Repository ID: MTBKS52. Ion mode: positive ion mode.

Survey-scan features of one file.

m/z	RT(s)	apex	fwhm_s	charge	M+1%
135.945	3	1.0e1	3	-	-
102.012	4	1.2e1	3	-	-
115.971	4	9.7e0	3	-	-
186.957	5	2.9e1	4	1	17
157.998	5	1.6e1	5	-	-
130.009	6	1.2e1	2	-	-
112.957	9	1.5e1	3	-	-
145.932	10	2.6e1	6	-	-
102.016	10	1.3e1	5	-	-
102.012	11	1.1e1	4	-	-
142.967	13	1.4e1	4	-	-
158.002	13	1.6e1	4	-	-
143.962	14	2.4e1	7	-	-
135.945	16	1.4e1	11	-	-
114.968	16	1.2e1	5	-	-
118.941	19	1.6e1	6	-	-
158.003	21	1.4e1	7	-	-
118.944	22	1.7e1	9	-	-
157.996	24	1.8e1	4	-	-
182.965	25	1.1e1	3	-	-
145.932	26	2.6e1	6	-	-
143.960	28	2.3e1	3	-	-
107.952	28	1.3e1	8	-	-
117.935	29	2.4e1	23	-	-
135.948	29	1.4e1	9	-	-
112.956	29	1.0e1	6	-	-
186.956	31	2.5e1	11	-	-
186.957	35	1.9e1	5	-	-
128.952	36	3.5e1	11	-	-
145.934	38	2.4e1	11	-	-
102.015	38	1.4e1	4	-	-
113.964	39	4.9e1	4	-	-
158.960	40	6.0e1	5	-	-
143.960	40	2.5e1	9	-	-
117.938	41	2.6e1	8	-	-
146.165	41	2.6e1	2	-	-
129.029	42	6.1e1	2	-	-
612.873	42	5.0e1	3	-	-
613.875	42	4.9e1	3	-	-
482.853	42	3.4e1	2	-	-
245.865	42	1.5e1	3	-	-
524.897	43	6.7e1	3	-	-
443.872	43	5.8e1	4	-	-
256.941	43	5.6e1	3	-	-
610.879	43	5.0e1	4	-	-
105.005	43	4.5e1	5	-	-
611.875	43	3.9e1	3	-	-
475.775	43	3.9e1	2	-	-
132.999	43	3.5e1	3	-	-
615.851	43	3.4e1	4	-	-
116.987	43	3.1e1	4	-	-
110.264	43	2.9e1	3	-	-
787.789	43	2.5e1	4	-	-
655.819	43	1.2e1	3	-	-
817.762	43	1.0e1	3	-	-
556.854	43	5.1e1	4	-	-
301.900	43	4.9e1	3	-	-
445.831	43	4.8e1	3	-	-
528.882	43	4.3e1	4	-	-
222.912	43	3.6e1	3	-	-
115.990	43	3.5e1	4	-	-
727.835	43	2.1e1	2	-	-
153.035	43	1.9e1	3	-	-
203.921	43	1.6e1	3	-	-
514.808	44	1.9e1	2	-	-
117.946	44	4.3e1	3	-	-
149.956	44	1.9e1	4	-	-
226.903	44	1.6e1	3	-	-
472.819	45	6.7e1	4	-	-
680.695	46	6.5e1	3	-	-
985.524	48	3.9e1	3	-	-
800.586	48	5.9e1	4	-	-
502.805	50	2.1e1	3	-	-
285.007	51	2.5e1	4	-	-
149.064	51	6.3e1	3	-	-
131.054	51	4.2e1	3	-	-
106.046	55	2.2e1	5	-	-
193.070	55	4.0e1	2	-	-
1570.459	55	3.2e1	2	-	-
120.065	55	3.1e1	3	-	-
645.151	55	2.8e1	5	-	-
326.116	56	6.2e1	2	-	-
136.061	56	5.6e1	2	-	-
322.088	56	4.8e1	3	-	-
152.058	56	4.7e1	3	-	-
1409.406	56	4.6e1	2	-	-
115.040	56	3.8e1	4	-	-
109.029	56	3.7e1	2	-	-
177.057	56	3.4e1	3	-	-
249.110	56	1.5e1	2	-	-
739.149	56	6.2e1	4	-	-
613.149	56	5.6e1	2	-	-
576.093	56	5.3e1	3	-	-
805.193	56	3.4e1	4	-	-
1163.284	56	2.5e1	4	-	-
837.127	57	5.3e1	4	-	-
396.035	57	5.2e1	5	-	-
1139.247	57	4.8e1	3	-	-
776.102	57	4.0e1	6	-	-
1203.243	57	2.7e1	4	-	-
106.049	57	1.7e1	9	-	-
843.149	57	5.2e1	4	-	-
509.036	58	2.3e1	2	-	-
553.042	58	3.2e1	4	-	-
210.943	58	2.6e1	4	-	-
585.101	59	3.3e1	4	-	-
531.054	59	2.1e1	6	-	-
102.058	59	2.0e1	5	-	-
544.110	59	1.0e1	4	-	-
143.037	60	2.2e1	5	-	-
113.026	60	1.7e1	5	-	-
138.057	60	3.3e1	4	-	-
165.054	60	3.0e1	6	-	-
203.051	60	1.8e1	7	-	-
518.995	61	2.9e1	5	-	-
143.033	61	1.6e1	5	-	-
538.985	61	1.3e1	4	-	-
739.171	62	1.4e1	4	-	-
261.049	62	4.7e1	5	-	-
553.065	62	1.9e1	4	-	-
125.022	62	1.1e1	3	-	-
275.993	63	4.4e1	6	-	-
543.117	63	1.7e1	3	-	-
175.117	63	1.2e1	5	-	-
189.039	63	1.9e1	8	-	-
476.156	63	1.8e1	5	-	-
433.019	63	1.7e1	8	-	-
205.944	63	1.6e1	6	-	-
531.061	64	2.5e1	6	-	-
113.964	64	1.9e1	6	-	-
115.040	64	1.4e1	7	-	-
120.070	64	1.0e1	4	-	-
244.996	66	1.3e1	4	-	-
130.968	66	1.1e1	4	-	-
229.977	66	1.3e1	5	-	-
116.071	66	1.2e1	7	-	-
138.056	67	1.9e1	6	-	-
203.058	67	1.3e1	4	-	-
277.975	68	6.5e1	6	-	-
322.971	68	3.1e1	4	-	-
138.053	68	1.9e1	4	-	-
321.965	69	3.4e1	4	-	-
396.026	69	2.4e1	8	-	-
157.012	70	4.4e1	17	-	-
291.024	70	2.8e1	4	-	-
165.054	70	2.2e1	2	-	-
286.923	71	1.0e1	4	-	-
247.045	71	6.3e1	4	-	-
123.043	72	2.8e1	4	-	-
115.042	72	1.5e1	3	-	-
133.034	73	1.0e1	4	-	-
111.038	74	1.1e1	3	-	-
242.993	74	2.0e1	3	-	-
230.994	75	3.1e1	8	-	-
139.003	75	1.9e1	5	-	-
264.013	76	1.5e1	4	-	-
116.068	76	1.1e1	8	-	-
175.031	76	1.3e1	3	-	-
275.994	77	2.4e1	5	-	-
113.969	77	1.7e1	4	-	-
123.042	77	1.6e1	3	-	-
150.066	77	1.5e1	5	-	-
128.952	77	1.4e1	3	-	-
130.968	77	1.5e1	7	-	-
259.964	77	1.2e1	5	-	-
165.057	78	2.2e1	6	-	-
396.040	78	2.0e1	6	-	-
101.023	78	1.6e1	6	-	-
113.963	79	2.0e1	5	-	-
174.074	79	1.6e1	2	-	-
460.203	79	3.3e1	3	-	-
115.038	79	2.2e1	7	-	-
406.992	79	1.5e1	3	-	-
152.055	80	5.1e1	4	-	-
136.061	80	5.1e1	3	-	-
115.043	80	2.6e1	5	-	-
112.049	80	2.6e1	2	-	-
189.040	80	2.4e1	10	-	-
203.039	80	9.9e0	5	-	-
364.065	80	5.8e1	3	-	-
136.065	80	4.8e1	4	-	-
147.076	80	2.3e1	6	-	-
113.027	81	1.1e1	4	-	-
129.017	81	5.9e1	5	-	-
139.004	81	4.5e1	5	-	-
157.016	81	3.1e1	10	-	-
215.019	81	3.0e1	4	-	-
263.953	81	1.6e1	3	-	-
111.007	81	1.4e1	3	-	-
431.948	81	1.0e1	2	-	-
289.975	82	1.3e1	5	-	-
247.036	83	3.0e1	4	-	-
435.958	83	1.0e1	5	-	-
158.963	84	2.1e1	10	-	-
111.004	84	2.1e1	5	-	-
102.051	84	9.9e0	2	-	-
365.102	86	2.7e1	4	-	-
104.053	86	2.6e1	4	-	-
134.045	86	1.7e1	3	-	-
157.012	86	2.9e1	5	-	-
